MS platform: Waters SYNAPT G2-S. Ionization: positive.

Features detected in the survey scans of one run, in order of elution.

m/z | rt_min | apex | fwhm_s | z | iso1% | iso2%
812.441 | 8.74 | 1.1e3 | 31 | - | - | -
645.468 | 8.74 | 4.4e2 | 17 | - | - | -
441.293 | 8.74 | 4.3e2 | 7 | - | - | -
268.263 | 8.74 | 4.0e2 | 6 | - | - | -
688.477 | 8.75 | 8.8e2 | 8 | - | - | -
673.524 | 8.75 | 6.0e2 | 3 | - | - | -
350.258 | 8.75 | 4.5e2 | 10 | - | - | -
533.314 | 8.75 | 4.5e2 | 12 | - | - | -
716.333 | 8.75 | 4.2e2 | 5 | - | - | -
451.363 | 8.77 | 5.2e3 | 3 | - | - | -
737.261 | 8.77 | 9.0e2 | 6 | 1 | 35 | -
489.318 | 8.77 | 8.9e2 | 4 | - | - | -
672.526 | 8.77 | 8.4e2 | 6 | - | - | -
555.292 | 8.77 | 5.6e2 | 24 | 1 | 35 | -
283.175 | 8.77 | 4.7e2 | 3 | - | - | -
399.214 | 8.77 | 3.7e2 | 17 | - | - | -
297.240 | 8.79 | 7.4e3 | 4 | 1 | 17 | -
424.363 | 8.79 | 6.1e3 | 4 | - | - | -
341.266 | 8.79 | 5.5e3 | 4 | 1 | 22 | -
319.284 | 8.79 | 4.3e3 | 3 | 1 | 21 | -
357.240 | 8.79 | 3.2e3 | 5 | - | - | -
151.096 | 8.79 | 2.7e3 | 4 | - | - | -
133.086 | 8.79 | 1.7e3 | 4 | - | - | -
195.123 | 8.79 | 1.6e3 | 4 | - | - | -
401.267 | 8.79 | 1.0e3 | 3 | - | - | -
177.112 | 8.79 | 9.3e2 | 4 | - | - | -
239.149 | 8.79 | 8.9e2 | 5 | - | - | -
793.586 | 8.79 | 7.5e2 | 8 | - | - | -
669.503 | 8.79 | 5.3e2 | 6 | - | - | -
670.509 | 8.80 | 4.4e2 | 9 | - | - | -
383.362 | 8.82 | 9.8e2 | 5 | - | - | -
374.303 | 8.82 | 4.6e2 | 10 | - | - | -
530.370 | 8.82 | 4.6e2 | 4 | - | - | -
486.342 | 8.84 | 8.4e2 | 4 | - | - | -
444.405 | 8.84 | 7.2e2 | 4 | - | - | -
550.386 | 8.84 | 5.6e2 | 4 | - | - | -
368.256 | 8.86 | 4.9e2 | 9 | - | - | -
842.585 | 8.87 | 7.7e2 | 5 | - | - | -
798.561 | 8.87 | 6.1e2 | 5 | - | - | -
628.501 | 8.87 | 5.7e2 | 5 | - | - | -
131.065 | 8.87 | 5.1e2 | 13 | - | - | -
422.355 | 8.87 | 4.8e2 | 16 | - | - | -
357.147 | 8.87 | 4.8e2 | 9 | - | - | -
415.153 | 8.87 | 4.1e2 | 10 | - | - | -
377.265 | 8.90 | 4.4e3 | 5 | 1 | 22 | -
393.239 | 8.90 | 2.1e3 | 5 | - | - | -
263.236 | 8.90 | 1.8e3 | 5 | - | - | -
337.274 | 8.90 | 1.5e3 | 8 | - | - | -
429.260 | 8.90 | 1.3e3 | 10 | - | - | -
443.217 | 8.90 | 1.1e3 | 5 | - | - | -
427.245 | 8.90 | 1.1e3 | 5 | - | - | -
245.227 | 8.90 | 8.5e2 | 6 | - | - | -
754.527 | 8.90 | 6.8e2 | 7 | - | - | -
489.288 | 8.90 | 5.1e2 | 13 | - | - | -
818.601 | 8.90 | 5.1e2 | 11 | - | - | -
584.473 | 8.90 | 4.7e2 | 6 | - | - | -
473.305 | 8.90 | 3.8e2 | 17 | - | - | -
696.649 | 8.90 | 3.8e2 | 36 | - | - | -
710.503 | 8.92 | 8.8e2 | 5 | 1 | 51 | -
952.736 | 8.92 | 6.9e2 | 9 | - | - | -
311.255 | 8.94 | 6.4e3 | 6 | 1 | 17 | -
327.229 | 8.94 | 1.3e3 | 9 | - | - | -
730.567 | 8.94 | 1.1e3 | 6 | 1 | 47 | -
133.064 | 8.94 | 7.6e2 | 9 | - | - | -
194.117 | 8.94 | 4.9e2 | 15 | - | - | -
636.472 | 8.94 | 4.8e2 | 5 | - | - | -
592.439 | 8.94 | 4.4e2 | 7 | - | - | -
520.332 | 8.94 | 3.8e2 | 14 | - | - | -
724.519 | 8.95 | 1.1e3 | 9 | 1 | 57 | -
834.615 | 8.95 | 1.0e3 | 9 | 1 | 42 | -
768.547 | 8.95 | 9.6e2 | 6 | 1 | 41 | -
510.393 | 8.95 | 8.5e2 | 4 | - | - | -
790.588 | 8.95 | 8.3e2 | 5 | - | - | -
812.567 | 8.95 | 6.8e2 | 5 | 1 | 43 | -
459.178 | 8.95 | 6.8e2 | 12 | - | - | -
813.446 | 8.95 | 6.8e2 | 24 | - | - | -
417.239 | 8.95 | 5.8e2 | 11 | - | - | -
563.202 | 8.95 | 5.3e2 | 6 | - | - | -
540.447 | 8.95 | 5.2e2 | 10 | - | - | -
746.561 | 8.97 | 1.8e3 | 3 | 1 | 41 | -
680.493 | 8.97 | 1.1e3 | 7 | 1 | 52 | -
171.149 | 8.97 | 8.4e2 | 67 | - | - | -
812.447 | 8.97 | 8.1e2 | 5 | - | - | -
553.370 | 8.97 | 5.1e2 | 5 | - | - | -
527.428 | 8.97 | 3.8e2 | 9 | - | - | -
702.534 | 8.99 | 2.9e3 | 4 | - | - | -
636.465 | 8.99 | 1.2e3 | 5 | 1 | 28 | 27
688.520 | 8.99 | 6.3e2 | 8 | - | - | -
733.518 | 8.99 | 5.8e2 | 24 | - | - | -
449.265 | 8.99 | 5.3e2 | 31 | - | - | -
663.463 | 8.99 | 4.6e2 | 9 | - | - | -
356.286 | 8.99 | 4.5e2 | 21 | - | - | -
658.509 | 9.00 | 3.9e3 | 4 | 1 | 27 | -
427.244 | 9.00 | 1.1e3 | 4 | - | - | -
644.494 | 9.00 | 8.5e2 | 8 | 1 | 29 | -
380.336 | 9.00 | 5.9e2 | 9 | - | - | -
441.296 | 9.00 | 4.8e2 | 14 | - | - | -
584.486 | 9.00 | 4.7e2 | 5 | - | - | -
427.305 | 9.00 | 4.6e2 | 14 | - | - | -
614.482 | 9.02 | 4.8e3 | 4 | 1 | 36 | -
